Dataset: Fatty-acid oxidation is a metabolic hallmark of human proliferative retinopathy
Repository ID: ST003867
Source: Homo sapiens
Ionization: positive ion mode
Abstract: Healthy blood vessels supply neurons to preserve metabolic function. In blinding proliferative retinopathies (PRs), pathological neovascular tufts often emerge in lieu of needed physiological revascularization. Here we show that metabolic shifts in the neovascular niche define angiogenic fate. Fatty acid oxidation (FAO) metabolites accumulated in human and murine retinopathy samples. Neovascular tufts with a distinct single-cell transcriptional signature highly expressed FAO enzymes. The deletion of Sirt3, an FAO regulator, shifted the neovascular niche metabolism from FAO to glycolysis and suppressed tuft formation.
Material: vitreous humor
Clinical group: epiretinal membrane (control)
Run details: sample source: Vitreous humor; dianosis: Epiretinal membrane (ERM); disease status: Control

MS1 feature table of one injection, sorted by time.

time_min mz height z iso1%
0.69 149.023 6.3e5 - -
0.69 239.089 9.0e4 - -
0.69 214.084 7.5e4 - -
0.69 140.107 1.2e6 - -
0.69 85.076 4.6e5 - -
0.69 82.053 3.8e5 - -
0.75 85.076 6.0e5 - -
0.75 123.079 4.2e5 - -
0.75 110.071 1.4e5 - -
0.75 76.039 8.5e4 - -
0.76 74.096 1.2e6 - -
0.79 224.988 9.4e4 - -
0.83 140.107 1.3e6 - -
0.83 114.091 1.3e6 - -
0.85 168.077 7.5e4 - -
0.89 123.092 6.9e5 - -
0.90 140.107 1.3e6 - -
0.92 110.071 2.2e5 - -
0.92 182.962 2.0e5 1 7
0.92 200.972 1.4e5 - -
0.93 83.060 1.2e6 - -
0.93 139.050 8.7e4 - -
0.95 140.107 1.2e6 - -
0.95 214.084 7.9e4 - -
0.96 223.988 9.3e5 - -
0.96 85.076 5.5e5 - -
0.96 82.053 4.8e5 - -
0.96 123.079 4.5e5 - -
0.96 76.039 8.5e4 - -
0.99 123.079 3.0e5 - -
1.00 114.091 1.2e6 - -
1.00 172.883 1.0e5 - -
1.03 232.986 2.4e5 1 6
1.05 82.053 4.3e5 1 4
1.05 248.022 1.2e5 - -
1.06 140.107 1.2e6 - -
1.08 259.942 1.0e5 - -
1.10 123.079 5.4e5 - -
1.10 122.071 8.5e4 - -
1.10 140.082 8.0e4 - -
1.10 215.978 9.6e5 1 7
1.10 85.076 4.1e5 - -
1.10 110.071 2.3e5 - -
1.10 237.960 2.0e5 - -
1.10 214.084 9.5e4 - -
1.12 275.991 1.8e5 1 10
1.12 254.009 1.2e5 - -
1.13 172.133 7.4e4 - -
1.14 152.071 5.2e5 1 8
1.14 250.988 1.5e5 - -
1.14 141.110 1.2e5 - -
1.14 158.118 9.6e4 - -
1.15 265.004 1.2e5 - -
1.16 421.081 2.8e5 1 15
1.16 491.292 7.4e4 1 31
1.17 82.053 5.4e5 - -
1.17 123.079 5.1e5 - -
1.17 81.045 2.0e5 - -
1.17 96.044 1.5e5 - -
1.18 378.358 1.2e5 1 25
1.18 244.191 7.8e4 - -
1.19 347.316 1.0e5 1 22
1.19 361.331 8.6e4 1 29
1.20 463.270 7.6e4 - -
1.21 364.342 1.8e5 1 22
1.21 319.284 1.6e5 1 20
1.21 449.254 9.0e4 - -
1.22 421.223 1.1e5 1 20
1.22 336.311 1.1e5 1 18
1.23 85.076 5.1e5 - -
1.23 123.079 4.5e5 - -
1.23 82.053 4.1e5 - -
1.23 76.039 8.3e4 - -
1.23 122.071 7.9e4 - -
1.26 229.199 1.2e5 - -
1.26 256.227 8.1e4 - -
1.27 230.140 1.1e5 - -
1.29 422.384 8.0e4 - -
1.30 140.107 1.3e6 - -
1.30 408.369 1.1e5 1 22
1.30 465.250 8.7e4 1 21
1.31 218.988 1.3e5 - -
1.31 282.075 7.8e4 - -
1.31 85.076 7.6e5 1 4
1.31 82.053 7.1e5 - -
1.31 123.079 6.0e5 1 5
1.31 110.071 2.2e5 - -
1.31 101.071 1.1e5 - -
1.31 76.039 1.0e5 - -
1.31 380.337 8.5e4 1 23
1.31 97.076 7.6e4 - -
1.36 85.076 4.7e5 - -
1.36 110.071 1.6e5 - -
1.36 385.179 1.4e5 1 23
1.38 371.163 1.9e5 1 18
1.38 214.180 7.8e4 - -
1.39 338.342 1.5e5 - -
1.40 466.410 1.2e5 1 26
1.41 300.202 8.9e4 - -
1.42 357.147 1.8e5 1 16
1.42 452.395 1.4e5 1 27
1.42 438.379 1.1e5 - -
1.43 424.363 1.2e5 1 30
1.44 140.107 1.3e6 - -
1.47 416.316 7.4e4 1 44
1.49 250.178 7.7e4 - -
1.50 82.053 6.4e5 - -
1.50 81.045 2.4e5 - -
1.51 110.071 2.1e5 - -
1.52 399.123 8.7e4 1 27
1.53 214.084 8.9e4 - -
1.55 85.076 6.1e5 - -
1.55 76.039 7.6e4 - -
1.56 307.097 2.0e5 1 21
1.57 796.740 1.2e5 1 50
1.57 214.085 1.0e5 - -
1.57 782.724 9.5e4 1 57
1.57 780.708 7.7e4 1 55
1.57 792.708 7.7e4 1 58
1.58 674.557 1.2e5 1 46
1.58 768.708 9.8e4 1 60
1.58 712.645 9.4e4 1 58
1.58 740.676 7.7e4 1 46
1.58 684.614 2.3e5 1 48
1.58 772.274 1.2e5 1 68
1.58 794.724 1.1e5 1 65
1.58 714.618 7.8e4 1 70
1.59 219.174 9.0e5 - -
1.59 628.551 4.0e5 1 41
1.59 656.582 3.8e5 1 45
1.59 646.525 2.1e5 1 38
1.59 690.619 1.6e5 1 56
1.59 698.255 1.2e5 1 60
1.59 618.494 9.1e4 - -
1.60 367.336 3.2e5 1 28
1.60 758.222 3.0e5 1 65
1.60 383.331 1.4e5 - -
1.60 607.566 1.1e5 1 36
1.60 666.618 1.1e5 1 48
1.60 385.346 7.4e4 - -
1.61 776.232 1.2e6 1 70
1.61 684.203 8.4e5 1 49
1.61 600.520 4.1e5 1 46
1.61 714.588 1.0e5 1 54
1.61 243.211 1.0e5 - -
1.61 730.244 7.8e4 3 67
1.61 603.535 7.5e4 - -
1.62 564.429 3.2e5 1 32
1.62 572.489 2.3e5 1 39
1.62 624.236 1.6e5 1 55
1.62 510.437 1.5e5 - -
1.62 383.316 1.1e5 - -
1.62 186.076 8.9e4 - -
1.62 728.603 7.9e4 - -
1.62 551.503 7.8e4 - -
1.62 632.510 7.5e4 - -
1.63 516.426 5.5e5 1 29
1.63 515.413 4.9e5 1 26
1.63 544.457 3.9e5 1 31
1.63 647.459 3.6e5 1 45
1.63 73.715 3.1e5 - -
1.63 429.089 2.6e5 1 26
1.63 532.440 2.6e5 1 38
1.63 540.159 2.0e5 - -
1.63 462.147 1.9e5 - -
1.63 496.421 1.8e5 - -
1.63 686.557 1.3e5 - -
1.63 700.572 1.3e5 - -
1.63 73.715 1.3e5 - -
1.63 73.827 1.1e5 - -
1.63 656.226 1.0e5 1 42
1.63 605.315 9.4e4 - -
1.63 523.472 9.1e4 - -
1.63 672.541 8.2e4 - -
1.63 537.488 7.9e4 - -
1.64 666.368 2.9e5 1 33
1.64 708.512 2.3e5 1 53
1.64 547.400 1.9e5 1 42
1.64 482.405 1.2e5 - -
1.64 503.108 1.2e5 - -
1.64 643.292 1.0e5 - -
1.64 761.485 8.3e4 - -
1.64 521.118 7.6e4 - -
1.65 638.337 1.1e6 1 39
1.65 488.395 3.6e5 1 25
1.65 446.119 3.4e5 - -
1.65 680.480 2.4e5 1 45
1.65 468.390 2.3e5 - -
1.65 248.059 1.2e5 - -
1.65 582.207 1.0e5 - -
1.65 607.391 1.0e5 1 52
1.65 593.158 8.8e4 - -
1.65 565.248 7.5e4 - -
1.65 355.070 8.5e5 1 22
1.65 519.139 3.6e5 1 35
1.65 299.062 1.6e5 - -
1.65 430.381 1.5e5 - -
1.65 537.149 1.5e5 - -
1.65 461.362 1.0e5 - -
1.65 427.378 8.2e4 - -
